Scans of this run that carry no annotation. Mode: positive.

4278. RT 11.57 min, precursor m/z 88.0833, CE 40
56.058 ... 1.00
55.055 ... 0.19
55.946 ... 0.12

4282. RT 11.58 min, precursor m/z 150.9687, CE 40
105.070 ... 1.00
133.105 ... 0.91
81.070 ... 0.79
132.102 ... 0.73
123.080 ... 0.69
109.065 ... 0.58
95.086 ... 0.56
70.065 ... 0.50
88.076 ... 0.49
67.054 ... 0.46
104.963 ... 0.36
133.076 ... 0.34
93.070 ... 0.33
89.060 ... 0.33

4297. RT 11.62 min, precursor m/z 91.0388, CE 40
59.930 ... 1.00
91.039 ... 0.65
60.938 ... 0.43
77.941 ... 0.40
57.935 ... 0.34
75.945 ... 0.19
58.943 ... 0.17
88.004 ... 0.15
65.039 ... 0.11
53.008 ... 0.03

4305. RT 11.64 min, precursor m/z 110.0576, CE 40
105.003 ... 1.00
110.060 ... 0.58
100.024 ... 0.37
86.993 ... 0.15
78.994 ... 0.14
68.982 ... 0.14
82.065 ... 0.13

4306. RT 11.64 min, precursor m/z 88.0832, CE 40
56.058 ... 1.00
56.942 ... 0.20
55.054 ... 0.18
72.937 ... 0.15

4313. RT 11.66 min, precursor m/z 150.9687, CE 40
133.106 ... 1.00
123.080 ... 0.99
81.070 ... 0.87
91.054 ... 0.84
132.102 ... 0.78
88.076 ... 0.73
67.054 ... 0.66
70.065 ... 0.55
79.054 ... 0.54
109.065 ... 0.52
95.049 ... 0.51
119.049 ... 0.46
105.070 ... 0.46
107.086 ... 0.44

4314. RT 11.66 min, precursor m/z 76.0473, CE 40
76.047 ... 1.00
58.065 ... 0.29
59.049 ... 0.28
51.071 ... 0.06
57.895 ... 0.06

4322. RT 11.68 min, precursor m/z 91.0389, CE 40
59.930 ... 1.00
91.039 ... 0.75
60.938 ... 0.39
77.941 ... 0.36
57.935 ... 0.33
58.943 ... 0.18
88.004 ... 0.17
75.945 ... 0.15
65.039 ... 0.11

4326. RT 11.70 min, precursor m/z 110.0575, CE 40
105.003 ... 1.00
110.060 ... 0.63
100.024 ... 0.37
78.994 ... 0.20
86.993 ... 0.14
82.065 ... 0.12
58.011 ... 0.07
68.982 ... 0.06
87.875 ... 0.06
59.988 ... 0.06

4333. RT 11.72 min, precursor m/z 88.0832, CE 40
56.058 ... 1.00
55.055 ... 0.28
56.942 ... 0.27
72.937 ... 0.22

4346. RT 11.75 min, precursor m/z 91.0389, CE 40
59.930 ... 1.00
91.039 ... 0.53
60.938 ... 0.43
77.941 ... 0.41
57.935 ... 0.31
58.943 ... 0.18
75.945 ... 0.17
88.004 ... 0.12
65.039 ... 0.08
73.084 ... 0.04
89.002 ... 0.03
58.944 ... 0.03

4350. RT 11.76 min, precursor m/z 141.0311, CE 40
127.015 ... 1.00
141.031 ... 0.42
131.974 ... 0.35
72.937 ... 0.33
113.964 ... 0.32
56.942 ... 0.21
55.946 ... 0.21
90.948 ... 0.19
135.956 ... 0.19
112.967 ... 0.15
130.977 ... 0.12
78.994 ... 0.08
71.940 ... 0.08
117.946 ... 0.08

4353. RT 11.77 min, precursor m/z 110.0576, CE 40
105.003 ... 1.00
110.060 ... 0.80
100.024 ... 0.38
78.994 ... 0.19
86.993 ... 0.18
82.065 ... 0.16
68.982 ... 0.09
67.042 ... 0.07
50.899 ... 0.05

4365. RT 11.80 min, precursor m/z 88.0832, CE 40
56.058 ... 1.00
55.055 ... 0.34

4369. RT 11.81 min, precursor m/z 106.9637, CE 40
95.951 ... 1.00
59.931 ... 0.87
91.054 ... 0.83
79.054 ... 0.72
77.941 ... 0.62
60.938 ... 0.58
95.049 ... 0.39
105.070 ... 0.27

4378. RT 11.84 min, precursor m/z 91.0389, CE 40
59.930 ... 1.00
91.039 ... 0.49
77.941 ... 0.49
60.938 ... 0.36
57.935 ... 0.32
58.943 ... 0.16
75.945 ... 0.15
88.004 ... 0.13
65.039 ... 0.10
89.002 ... 0.08
58.941 ... 0.04
52.037 ... 0.03
65.014 ... 0.03
53.000 ... 0.02

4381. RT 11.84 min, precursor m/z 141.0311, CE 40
127.016 ... 1.00
141.031 ... 0.45
131.974 ... 0.42
113.964 ... 0.40
72.937 ... 0.30
90.948 ... 0.21
55.946 ... 0.21
135.956 ... 0.18
56.942 ... 0.17
112.967 ... 0.14
130.978 ... 0.11
108.958 ... 0.09
117.946 ... 0.08
71.940 ... 0.08

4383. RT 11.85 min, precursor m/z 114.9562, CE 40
69.070 ... 1.00
70.065 ... 0.99
55.054 ... 0.87
72.081 ... 0.84
56.965 ... 0.76
73.065 ... 0.75
87.044 ... 0.73
57.064 ... 0.71
70.942 ... 0.63

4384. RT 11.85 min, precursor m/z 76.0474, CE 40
76.047 ... 1.00
58.065 ... 0.56
59.049 ... 0.28
73.606 ... 0.06
69.457 ... 0.06
51.281 ... 0.05
56.900 ... 0.05
63.545 ... 0.05

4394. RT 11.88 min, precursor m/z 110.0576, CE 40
105.003 ... 1.00
110.060 ... 0.83
100.024 ... 0.45
86.993 ... 0.27
78.994 ... 0.26
82.065 ... 0.22
68.982 ... 0.05
75.953 ... 0.05

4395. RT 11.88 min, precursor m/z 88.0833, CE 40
56.058 ... 1.00
55.055 ... 0.25

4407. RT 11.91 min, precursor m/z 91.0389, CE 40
59.930 ... 1.00
77.941 ... 0.51
91.039 ... 0.50
57.935 ... 0.38
60.938 ... 0.37
75.945 ... 0.21
58.943 ... 0.18
65.039 ... 0.14
88.004 ... 0.07
89.002 ... 0.06
69.082 ... 0.03
79.938 ... 0.03

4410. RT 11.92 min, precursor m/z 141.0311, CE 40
127.016 ... 1.00
141.031 ... 0.46
131.974 ... 0.36
113.964 ... 0.36
72.937 ... 0.29
135.956 ... 0.20
90.948 ... 0.20
55.946 ... 0.19
130.977 ... 0.14
56.942 ... 0.14
112.967 ... 0.13
108.958 ... 0.08
117.946 ... 0.08
71.940 ... 0.07

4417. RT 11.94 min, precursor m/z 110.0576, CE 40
105.003 ... 1.00
110.060 ... 0.99
100.024 ... 0.38
78.994 ... 0.24
86.993 ... 0.19
82.065 ... 0.15
68.982 ... 0.07
82.014 ... 0.06
68.058 ... 0.06
80.058 ... 0.05
79.924 ... 0.05
62.049 ... 0.05
102.022 ... 0.04
67.953 ... 0.04

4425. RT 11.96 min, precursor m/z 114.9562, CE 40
73.065 ... 1.00
57.935 ... 0.60
72.937 ... 0.58
72.081 ... 0.58
96.008 ... 0.54
57.984 ... 0.53
80.885 ... 0.52

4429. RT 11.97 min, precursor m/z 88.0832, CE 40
56.058 ... 1.00
56.942 ... 0.31
55.055 ... 0.26
56.050 ... 0.20

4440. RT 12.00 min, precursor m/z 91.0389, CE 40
59.930 ... 1.00
91.039 ... 0.64
77.941 ... 0.39
60.938 ... 0.36
57.935 ... 0.24
75.945 ... 0.22
65.039 ... 0.15
58.943 ... 0.15
88.004 ... 0.14
89.002 ... 0.05
58.941 ... 0.03

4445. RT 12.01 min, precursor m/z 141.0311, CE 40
127.016 ... 1.00
131.974 ... 0.46
113.964 ... 0.44
72.937 ... 0.43
141.031 ... 0.40
90.948 ... 0.28
135.956 ... 0.26
56.942 ... 0.25
55.946 ... 0.21
112.967 ... 0.14
130.977 ... 0.13
117.946 ... 0.11
108.958 ... 0.11
71.940 ... 0.09

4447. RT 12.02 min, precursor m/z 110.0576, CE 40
105.003 ... 1.00
110.060 ... 0.74
100.024 ... 0.28
86.993 ... 0.20
82.065 ... 0.19
78.994 ... 0.18
68.982 ... 0.11
98.110 ... 0.06
68.057 ... 0.06
79.017 ... 0.05
69.008 ... 0.05

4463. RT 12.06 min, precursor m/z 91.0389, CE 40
91.039 ... 1.00
59.930 ... 0.79
57.935 ... 0.35
77.941 ... 0.34
60.938 ... 0.27
88.004 ... 0.17
58.943 ... 0.14
75.945 ... 0.12

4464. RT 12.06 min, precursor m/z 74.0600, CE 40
74.060 ... 1.00
56.050 ... 0.17
56.058 ... 0.15
57.034 ... 0.04

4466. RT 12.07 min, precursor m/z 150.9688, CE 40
81.070 ... 1.00
123.080 ... 0.83
95.086 ... 0.76
104.963 ... 0.73
67.054 ... 0.68
105.070 ... 0.67
109.065 ... 0.56
133.101 ... 0.48
79.054 ... 0.46
122.974 ... 0.46
133.106 ... 0.44
131.899 ... 0.42
88.884 ... 0.39
132.102 ... 0.38

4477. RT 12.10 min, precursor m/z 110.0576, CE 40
105.003 ... 1.00
110.060 ... 0.61
100.024 ... 0.42
78.994 ... 0.16
82.065 ... 0.13
69.060 ... 0.10

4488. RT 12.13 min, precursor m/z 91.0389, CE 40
59.930 ... 1.00
91.039 ... 0.72
77.941 ... 0.35
60.938 ... 0.31
57.935 ... 0.31
75.945 ... 0.21
88.004 ... 0.13
58.943 ... 0.12
65.039 ... 0.09
73.084 ... 0.07
89.002 ... 0.04
81.102 ... 0.04
54.036 ... 0.04
61.046 ... 0.03

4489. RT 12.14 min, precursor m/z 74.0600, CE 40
74.060 ... 1.00
56.050 ... 0.15
56.058 ... 0.08
57.034 ... 0.03
58.037 ... 0.01
57.045 ... 0.01

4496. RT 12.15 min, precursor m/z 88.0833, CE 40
56.058 ... 1.00
55.055 ... 0.19
56.942 ... 0.16

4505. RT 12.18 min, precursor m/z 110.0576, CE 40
105.003 ... 1.00
110.060 ... 0.83
100.024 ... 0.29
86.993 ... 0.18
82.065 ... 0.16
78.994 ... 0.12

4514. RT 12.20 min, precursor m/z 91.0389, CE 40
59.930 ... 1.00
91.039 ... 0.71
60.938 ... 0.39
77.941 ... 0.39
57.935 ... 0.33
58.943 ... 0.17
88.004 ... 0.16
75.945 ... 0.15
89.002 ... 0.10
65.039 ... 0.09

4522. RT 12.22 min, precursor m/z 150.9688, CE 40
109.065 ... 1.00
81.070 ... 0.97
133.105 ... 0.92
123.081 ... 0.90
132.102 ... 0.89
105.070 ... 0.73
95.049 ... 0.65
95.086 ... 0.64
67.054 ... 0.64
70.065 ... 0.63
91.054 ... 0.56
79.054 ... 0.52
107.086 ... 0.51
88.076 ... 0.50

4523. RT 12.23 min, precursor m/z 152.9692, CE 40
83.049 ... 1.00
107.086 ... 0.75
139.042 ... 0.75
79.054 ... 0.67
67.054 ... 0.49
81.070 ... 0.46
93.070 ... 0.45
69.070 ... 0.43
97.065 ... 0.40
111.044 ... 0.39
125.096 ... 0.34

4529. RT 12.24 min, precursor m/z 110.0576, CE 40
105.003 ... 1.00
110.060 ... 0.78
100.024 ... 0.32
86.993 ... 0.20
82.065 ... 0.16
78.994 ... 0.10

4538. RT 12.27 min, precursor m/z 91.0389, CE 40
59.930 ... 1.00
91.039 ... 0.54
77.941 ... 0.43
60.938 ... 0.39
57.935 ... 0.29
75.945 ... 0.21
65.039 ... 0.13
58.943 ... 0.13
88.004 ... 0.11
89.002 ... 0.06
64.043 ... 0.04

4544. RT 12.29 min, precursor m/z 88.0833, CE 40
56.058 ... 1.00
55.055 ... 0.22

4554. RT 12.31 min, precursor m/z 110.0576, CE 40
110.060 ... 1.00
105.003 ... 0.95
100.024 ... 0.37
78.994 ... 0.27
82.065 ... 0.21
86.993 ... 0.20

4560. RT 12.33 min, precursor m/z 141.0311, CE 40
127.016 ... 1.00
141.031 ... 0.41
131.974 ... 0.32
72.937 ... 0.30
113.964 ... 0.28
55.946 ... 0.20
90.948 ... 0.18
135.956 ... 0.16
56.942 ... 0.15
112.967 ... 0.13
130.977 ... 0.13
117.946 ... 0.07
108.958 ... 0.06
71.940 ... 0.06

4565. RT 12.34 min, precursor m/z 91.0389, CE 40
59.930 ... 1.00
91.039 ... 0.48
60.938 ... 0.39
77.941 ... 0.39
57.935 ... 0.36
75.945 ... 0.19
58.943 ... 0.12
65.039 ... 0.11
88.004 ... 0.09
58.954 ... 0.03
66.932 ... 0.03

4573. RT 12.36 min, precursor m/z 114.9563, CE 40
70.065 ... 1.00
55.055 ... 0.96
90.948 ... 0.93
72.044 ... 0.90
106.064 ... 0.76

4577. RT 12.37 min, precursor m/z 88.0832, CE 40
56.058 ... 1.00
56.050 ... 0.31
56.943 ... 0.28

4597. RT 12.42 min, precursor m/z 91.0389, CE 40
59.930 ... 1.00
91.039 ... 0.57
77.941 ... 0.38
57.935 ... 0.37
60.938 ... 0.36
75.945 ... 0.21
58.943 ... 0.15
65.039 ... 0.14
88.004 ... 0.07
73.084 ... 0.04
58.954 ... 0.04
78.949 ... 0.03

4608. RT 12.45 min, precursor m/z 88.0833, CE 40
56.058 ... 1.00
56.942 ... 0.42
55.055 ... 0.31

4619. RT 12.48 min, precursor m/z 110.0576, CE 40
105.003 ... 1.00
110.060 ... 0.99
100.024 ... 0.35
78.994 ... 0.26
86.993 ... 0.16
82.065 ... 0.15
67.004 ... 0.06
68.982 ... 0.06

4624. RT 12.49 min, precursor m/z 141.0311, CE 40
127.016 ... 1.00
141.031 ... 0.43
113.964 ... 0.31
131.974 ... 0.31
72.937 ... 0.28
135.957 ... 0.19
90.948 ... 0.18
55.946 ... 0.15
56.942 ... 0.14
130.977 ... 0.14
112.967 ... 0.13
117.946 ... 0.07
78.994 ... 0.07
108.958 ... 0.07

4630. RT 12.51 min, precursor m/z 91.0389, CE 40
59.930 ... 1.00
91.039 ... 0.46
77.941 ... 0.39
60.938 ... 0.36
57.935 ... 0.28
75.945 ... 0.15
58.943 ... 0.14
65.039 ... 0.14
88.004 ... 0.08
74.936 ... 0.03
58.954 ... 0.03
89.002 ... 0.03
73.084 ... 0.03
52.025 ... 0.02

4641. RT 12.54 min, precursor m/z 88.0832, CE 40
56.058 ... 1.00
56.942 ... 0.35
72.937 ... 0.29
56.050 ... 0.27

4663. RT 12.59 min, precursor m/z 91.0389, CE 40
59.930 ... 1.00
91.039 ... 0.54
77.941 ... 0.43
60.938 ... 0.42
57.935 ... 0.31
58.943 ... 0.20
65.039 ... 0.18
75.945 ... 0.16
88.004 ... 0.06
89.002 ... 0.05
58.954 ... 0.04
73.084 ... 0.03
71.931 ... 0.03
54.922 ... 0.03

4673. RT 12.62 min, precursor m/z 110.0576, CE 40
105.003 ... 1.00
100.024 ... 0.41
110.060 ... 0.39
86.993 ... 0.18
78.994 ... 0.12
68.982 ... 0.11
82.065 ... 0.05
82.014 ... 0.03
106.004 ... 0.02

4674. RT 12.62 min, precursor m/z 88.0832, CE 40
56.058 ... 1.00
55.946 ... 0.39
56.942 ... 0.20
55.055 ... 0.18

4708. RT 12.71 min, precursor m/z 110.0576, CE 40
105.003 ... 1.00
110.060 ... 0.42
100.024 ... 0.41
86.993 ... 0.20
78.994 ... 0.12
82.065 ... 0.09
68.982 ... 0.08
68.952 ... 0.06
64.935 ... 0.03
108.136 ... 0.02
82.074 ... 0.02
66.904 ... 0.02

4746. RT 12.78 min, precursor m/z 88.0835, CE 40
56.942 ... 1.00
72.937 ... 0.80
55.935 ... 0.28
55.946 ... 0.16
56.058 ... 0.09
57.935 ... 0.08
58.943 ... 0.07
75.945 ... 0.04
54.938 ... 0.03
60.958 ... 0.02
55.055 ... 0.02
74.953 ... 0.02
73.938 ... 0.02
57.943 ... 0.02

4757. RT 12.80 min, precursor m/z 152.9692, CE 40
93.070 ... 1.00
83.049 ... 0.91
79.054 ... 0.86
97.065 ... 0.82
104.948 ... 0.65
107.086 ... 0.56
111.081 ... 0.49
109.032 ... 0.48
67.054 ... 0.46
55.055 ... 0.46
69.070 ... 0.41
90.948 ... 0.38
135.117 ... 0.35
139.042 ... 0.34

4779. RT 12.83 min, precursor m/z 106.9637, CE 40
60.938 ... 1.00
59.930 ... 0.68
77.941 ... 0.66
95.951 ... 0.34
93.936 ... 0.08
91.054 ... 0.05
79.054 ... 0.04
76.933 ... 0.04
61.928 ... 0.04
71.053 ... 0.03
51.000 ... 0.02

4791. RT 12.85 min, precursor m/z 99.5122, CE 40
57.935 ... 1.00
55.946 ... 0.19
58.943 ... 0.19
75.945 ... 0.14
93.956 ... 0.06
68.952 ... 0.05
71.940 ... 0.04
72.937 ... 0.04
73.938 ... 0.04
56.943 ... 0.04
84.946 ... 0.02

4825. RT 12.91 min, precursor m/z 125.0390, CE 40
92.900 ... 1.00
92.904 ... 0.15
111.024 ... 0.12
110.911 ... 0.10
55.935 ... 0.05
84.960 ... 0.05
125.039 ... 0.04
53.939 ... 0.03
112.954 ... 0.03
94.943 ... 0.03
97.008 ... 0.03
97.028 ... 0.03
97.076 ... 0.02
64.927 ... 0.02

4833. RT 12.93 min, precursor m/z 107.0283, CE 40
97.008 ... 1.00
78.997 ... 0.12
93.013 ... 0.07
95.951 ... 0.06
60.938 ... 0.05
59.930 ... 0.05
77.941 ... 0.05
79.054 ... 0.03
60.987 ... 0.02

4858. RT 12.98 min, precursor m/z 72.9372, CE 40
72.937 ... 1.00
55.055 ... 0.60
55.935 ... 0.14
58.042 ... 0.04
53.039 ... 0.03
70.942 ... 0.02

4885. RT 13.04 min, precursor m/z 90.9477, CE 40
72.937 ... 1.00
90.948 ... 0.78
59.930 ... 0.17
77.941 ... 0.08
57.935 ... 0.05
60.938 ... 0.05
55.935 ... 0.04
65.039 ... 0.03
58.943 ... 0.03
75.945 ... 0.03

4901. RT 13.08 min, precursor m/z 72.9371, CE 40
72.937 ... 1.00
55.055 ... 0.66
55.935 ... 0.17
58.042 ... 0.04
53.039 ... 0.04
70.942 ... 0.02

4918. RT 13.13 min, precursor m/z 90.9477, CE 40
72.937 ... 1.00
90.948 ... 0.84
59.930 ... 0.16
60.938 ... 0.07
77.941 ... 0.07
55.935 ... 0.04
65.039 ... 0.04
57.935 ... 0.03
72.081 ... 0.02
58.943 ... 0.02

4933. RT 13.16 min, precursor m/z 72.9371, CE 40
72.937 ... 1.00
55.055 ... 0.71
55.935 ... 0.17
58.042 ... 0.05
53.039 ... 0.04

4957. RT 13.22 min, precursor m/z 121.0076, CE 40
97.008 ... 1.00
111.023 ... 0.83
78.997 ... 0.09
93.070 ... 0.07
103.054 ... 0.05
79.054 ... 0.04
91.054 ... 0.03
95.049 ... 0.03
93.013 ... 0.02

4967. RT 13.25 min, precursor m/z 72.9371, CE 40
72.937 ... 1.00
55.054 ... 0.65
55.935 ... 0.19
58.042 ... 0.04
53.039 ... 0.04
57.057 ... 0.01

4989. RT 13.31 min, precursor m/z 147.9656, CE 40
120.965 ... 1.00
130.029 ... 0.52
121.028 ... 0.50
92.049 ... 0.47
120.044 ... 0.45
97.949 ... 0.33
55.935 ... 0.32
78.068 ... 0.28

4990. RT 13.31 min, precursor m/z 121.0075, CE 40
97.008 ... 1.00
111.023 ... 0.76
103.054 ... 0.07
78.997 ... 0.06
93.070 ... 0.04
91.054 ... 0.04
79.054 ... 0.03
95.049 ... 0.03

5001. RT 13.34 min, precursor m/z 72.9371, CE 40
72.937 ... 1.00
55.055 ... 0.82
55.935 ... 0.21
53.039 ... 0.05
58.042 ... 0.04
70.942 ... 0.03

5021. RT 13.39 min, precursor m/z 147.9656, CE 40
120.965 ... 1.00
130.029 ... 0.58
102.091 ... 0.56
130.040 ... 0.36
120.044 ... 0.35
62.936 ... 0.35
97.007 ... 0.34
139.030 ... 0.34
121.973 ... 0.33
133.064 ... 0.32
70.966 ... 0.31
70.036 ... 0.29
135.174 ... 0.29

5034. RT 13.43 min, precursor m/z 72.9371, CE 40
72.937 ... 1.00
55.054 ... 0.87
55.935 ... 0.24
58.041 ... 0.07
53.039 ... 0.06
55.018 ... 0.03
56.058 ... 0.02

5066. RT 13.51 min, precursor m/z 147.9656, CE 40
120.965 ... 1.00
92.050 ... 0.59
120.044 ... 0.50
121.028 ... 0.47
130.029 ... 0.46
55.935 ... 0.45
125.961 ... 0.37
90.948 ... 0.37
102.091 ... 0.36
59.006 ... 0.34
67.066 ... 0.33
135.878 ... 0.33

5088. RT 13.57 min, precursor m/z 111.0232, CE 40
83.060 ... 1.00
93.045 ... 0.82
55.055 ... 0.71
83.049 ... 0.66
69.934 ... 0.63
88.952 ... 0.54
70.942 ... 0.47
69.070 ... 0.37
65.039 ... 0.37
82.053 ... 0.36
68.050 ... 0.34
69.045 ... 0.30
56.050 ... 0.26

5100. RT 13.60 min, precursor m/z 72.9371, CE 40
55.054 ... 1.00
72.937 ... 0.78
55.935 ... 0.21
58.042 ... 0.08
53.039 ... 0.06
55.018 ... 0.03
57.058 ... 0.02

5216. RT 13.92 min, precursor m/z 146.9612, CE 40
91.054 ... 1.00
90.948 ... 0.93
119.086 ... 0.90
119.968 ... 0.74
108.958 ... 0.72
119.069 ... 0.55
105.070 ... 0.48
120.965 ... 0.45
72.937 ... 0.43
119.045 ... 0.42

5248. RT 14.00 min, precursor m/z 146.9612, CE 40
90.948 ... 1.00
123.964 ... 1.00
91.054 ... 0.89
120.965 ... 0.73
119.086 ... 0.71
119.967 ... 0.58
103.054 ... 0.47
145.103 ... 0.39
87.947 ... 0.38
87.077 ... 0.37

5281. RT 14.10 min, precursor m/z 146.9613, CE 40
119.085 ... 1.00
90.948 ... 0.64
91.054 ... 0.49
123.964 ... 0.45
120.965 ... 0.38
97.008 ... 0.33
112.969 ... 0.28

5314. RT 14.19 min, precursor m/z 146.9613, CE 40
90.948 ... 1.00
91.054 ... 0.98
123.965 ... 0.68
119.060 ... 0.61
119.085 ... 0.52
120.965 ... 0.46
72.937 ... 0.40
67.072 ... 0.33

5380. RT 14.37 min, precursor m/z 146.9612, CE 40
119.086 ... 1.00
91.054 ... 0.68
90.948 ... 0.65
123.964 ... 0.55
56.889 ... 0.46
119.971 ... 0.44
81.018 ... 0.44
109.892 ... 0.37
58.032 ... 0.36

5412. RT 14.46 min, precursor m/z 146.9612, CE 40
119.086 ... 1.00
120.965 ... 0.99
90.948 ... 0.92
91.054 ... 0.86
123.964 ... 0.72
127.869 ... 0.50
72.937 ... 0.47
105.909 ... 0.46
68.075 ... 0.44

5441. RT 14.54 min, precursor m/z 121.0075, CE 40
97.008 ... 1.00
111.023 ... 0.73
93.070 ... 0.08
78.997 ... 0.07
95.049 ... 0.04
103.054 ... 0.04
91.054 ... 0.04
79.054 ... 0.04
65.039 ... 0.02
81.010 ... 0.02
78.901 ... 0.02

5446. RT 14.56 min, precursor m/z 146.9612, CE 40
91.054 ... 1.00
120.965 ... 0.57
119.085 ... 0.55
90.948 ... 0.53
119.968 ... 0.47
108.958 ... 0.36
96.892 ... 0.32
70.988 ... 0.32
74.886 ... 0.32
123.009 ... 0.30
101.950 ... 0.30
55.071 ... 0.28

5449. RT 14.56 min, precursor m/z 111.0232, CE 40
70.942 ... 1.00
83.060 ... 0.99
83.049 ... 0.89
93.045 ... 0.79
69.934 ... 0.58
88.952 ... 0.52
56.965 ... 0.44
55.054 ... 0.43
106.004 ... 0.39
69.045 ... 0.39
97.008 ... 0.36
82.053 ... 0.33
65.039 ... 0.33
84.081 ... 0.30

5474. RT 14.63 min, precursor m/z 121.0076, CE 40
97.008 ... 1.00
111.023 ... 0.71
78.997 ... 0.09
103.054 ... 0.05
95.049 ... 0.04
79.054 ... 0.04
93.070 ... 0.04
93.013 ... 0.03
62.039 ... 0.02
67.054 ... 0.02

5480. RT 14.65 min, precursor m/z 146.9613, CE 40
119.085 ... 1.00
91.054 ... 0.85
119.968 ... 0.61

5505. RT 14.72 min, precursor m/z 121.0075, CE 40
97.008 ... 1.00
111.023 ... 0.72
78.997 ... 0.10
91.054 ... 0.04
103.054 ... 0.04
95.049 ... 0.04
93.070 ... 0.02
79.054 ... 0.02
98.068 ... 0.02
93.013 ... 0.02

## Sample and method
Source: Homo sapiens
Acquired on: Thermo Q Exactive HF-X Orbitrap
This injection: method: reversed phase C18, positive mode; material: monocytes (cultured cells); treatment: beta-glucan; chromatography: Reversed phase; ACQUITY UPLC BEH C18 (100 x 2.1mm,1.7um); sample source: Cultured cells
Project: Lactate activates trained immunity by fueling the tricarboxylic acid cycle and regulating histone lactylation
